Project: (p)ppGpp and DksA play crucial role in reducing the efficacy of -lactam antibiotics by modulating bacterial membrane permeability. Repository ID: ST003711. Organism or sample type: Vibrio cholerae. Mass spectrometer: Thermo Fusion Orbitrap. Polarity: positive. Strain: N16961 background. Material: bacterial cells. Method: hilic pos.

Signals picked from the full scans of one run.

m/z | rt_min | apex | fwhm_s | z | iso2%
414.618 | 5.28 | 1.7e4 | 23 | - | -
225.970 | 5.28 | 1.7e4 | 9 | - | -
398.644 | 5.28 | 1.6e4 | 23 | - | -
299.903 | 5.28 | 1.5e4 | 11 | - | -
380.672 | 5.28 | 1.4e4 | 20 | - | -
156.984 | 5.28 | 1.2e4 | 52 | - | -
298.726 | 5.28 | 1.1e4 | 30 | - | -
616.447 | 5.28 | 1.1e4 | 30 | - | -
347.736 | 5.28 | 9.8e3 | 52 | - | -
600.473 | 5.28 | 9.5e3 | 16 | - | -
376.678 | 5.28 | 9.1e3 | 32 | - | -
152.071 | 5.28 | 8.8e3 | 18 | - | -
676.403 | 5.28 | 8.2e3 | 16 | - | -
506.547 | 5.28 | 8.0e3 | 16 | - | -
450.586 | 5.28 | 7.9e3 | 11 | - | -
306.740 | 5.28 | 7.8e3 | 48 | - | -
564.481 | 5.28 | 7.4e3 | 30 | - | -
632.421 | 5.28 | 6.9e3 | 16 | - | -
301.900 | 5.28 | 6.9e3 | 7 | - | -
200.184 | 5.28 | 6.7e3 | 21 | - | -
513.572 | 5.28 | 6.5e3 | 11 | - | -
906.387 | 5.28 | 6.4e3 | 16 | - | -
394.198 | 5.28 | 6.3e3 | 16 | - | -
300.723 | 5.28 | 6.2e3 | 20 | - | -
571.531 | 5.28 | 5.7e3 | 14 | - | -
439.640 | 5.28 | 5.5e3 | 18 | - | -
362.974 | 5.28 | 5.5e3 | 9 | - | -
336.691 | 5.31 | 7.2e4 | 34 | - | -
148.043 | 5.31 | 6.4e4 | 14 | - | -
114.894 | 5.31 | 6.2e4 | 59 | - | -
102.037 | 5.31 | 6.1e4 | 12 | - | -
334.693 | 5.31 | 5.0e4 | 36 | - | -
338.688 | 5.31 | 5.0e4 | 23 | - | -
396.647 | 5.31 | 3.8e4 | 21 | - | -
468.582 | 5.31 | 3.6e4 | 25 | - | -
244.787 | 5.31 | 3.5e4 | 25 | - | -
486.553 | 5.31 | 3.4e4 | 21 | - | -
104.053 | 5.31 | 3.2e4 | 11 | - | -
408.626 | 5.31 | 2.2e4 | 23 | - | -
392.652 | 5.31 | 2.1e4 | 23 | - | -
488.551 | 5.31 | 1.9e4 | 21 | - | -
542.514 | 5.31 | 1.8e4 | 21 | - | -
546.509 | 5.31 | 1.7e4 | 21 | - | -
363.710 | 5.31 | 1.4e4 | 23 | - | -
170.854 | 5.31 | 1.3e4 | 57 | - | -
219.134 | 5.31 | 1.2e4 | 12 | - | -
224.793 | 5.31 | 1.1e4 | 25 | - | -
456.602 | 5.31 | 1.1e4 | 21 | - | -
634.418 | 5.31 | 1.1e4 | 18 | - | -
120.048 | 5.31 | 1.0e4 | 12 | - | -
604.468 | 5.31 | 1.0e4 | 16 | - | -
302.746 | 5.31 | 1.0e4 | 21 | - | -
313.114 | 5.31 | 9.9e3 | 7 | - | -
678.400 | 5.31 | 9.2e3 | 16 | - | -
448.588 | 5.31 | 9.2e3 | 48 | - | -
283.929 | 5.31 | 8.9e3 | 7 | - | -
421.668 | 5.31 | 8.8e3 | 28 | - | -
522.521 | 5.31 | 7.9e3 | 20 | - | -
622.439 | 5.31 | 6.8e3 | 18 | - | -
606.465 | 5.31 | 6.3e3 | 14 | - | -
490.548 | 5.31 | 6.0e3 | 14 | - | -
435.645 | 5.31 | 6.0e3 | 14 | - | -
300.278 | 5.34 | 4.2e4 | 7 | - | -
528.538 | 5.34 | 1.6e4 | 21 | - | -
152.107 | 5.34 | 1.4e4 | 12 | - | -
259.227 | 5.34 | 1.3e4 | 218 | - | -
189.890 | 5.34 | 1.3e4 | 32 | - | -
162.112 | 5.34 | 1.3e4 | 7 | - | -
303.149 | 5.34 | 1.0e4 | 21 | - | -
864.528 | 5.34 | 8.5e3 | 18 | - | -
89.060 | 5.34 | 5.9e3 | 73 | - | -
269.088 | 5.37 | 5.5e4 | 7 | - | -
268.104 | 5.37 | 5.4e4 | 7 | - | -
175.002 | 5.37 | 5.2e4 | 7 | - | -
162.076 | 5.37 | 2.4e4 | 12 | - | -
134.081 | 5.37 | 1.4e4 | 9 | - | -
188.128 | 5.37 | 1.1e4 | 11 | - | -
230.248 | 5.37 | 8.1e3 | 30 | - | -
230.096 | 5.37 | 7.1e3 | 7 | - | -
124.087 | 5.37 | 6.1e3 | 27 | - | -
155.118 | 5.37 | 5.8e3 | 16 | - | -
752.588 | 5.40 | 8.6e3 | 18 | - | -
172.153 | 5.40 | 8.1e3 | 147 | - | -
178.123 | 5.40 | 6.8e3 | 82 | - | -
361.216 | 5.40 | 6.4e3 | 9 | - | -
75.100 | 5.40 | 6.1e3 | 12 | - | -
357.240 | 5.40 | 5.6e3 | 7 | - | -
569.020 | 5.43 | 7.9e4 | 7 | - | -
380.928 | 5.43 | 7.2e4 | 20 | - | -
470.835 | 5.43 | 6.8e4 | 11 | - | -
398.900 | 5.43 | 5.9e4 | 21 | - | -
606.976 | 5.43 | 5.8e4 | 7 | - | -
98.984 | 5.43 | 5.3e4 | 9 | - | -
472.832 | 5.43 | 5.2e4 | 20 | - | -
454.861 | 5.43 | 4.9e4 | 21 | - | -
456.858 | 5.43 | 4.5e4 | 9 | - | -
591.002 | 5.43 | 3.9e4 | 5 | - | -
546.765 | 5.43 | 3.8e4 | 23 | - | -
173.021 | 5.43 | 3.8e4 | 9 | - | -
382.926 | 5.43 | 3.3e4 | 21 | - | -
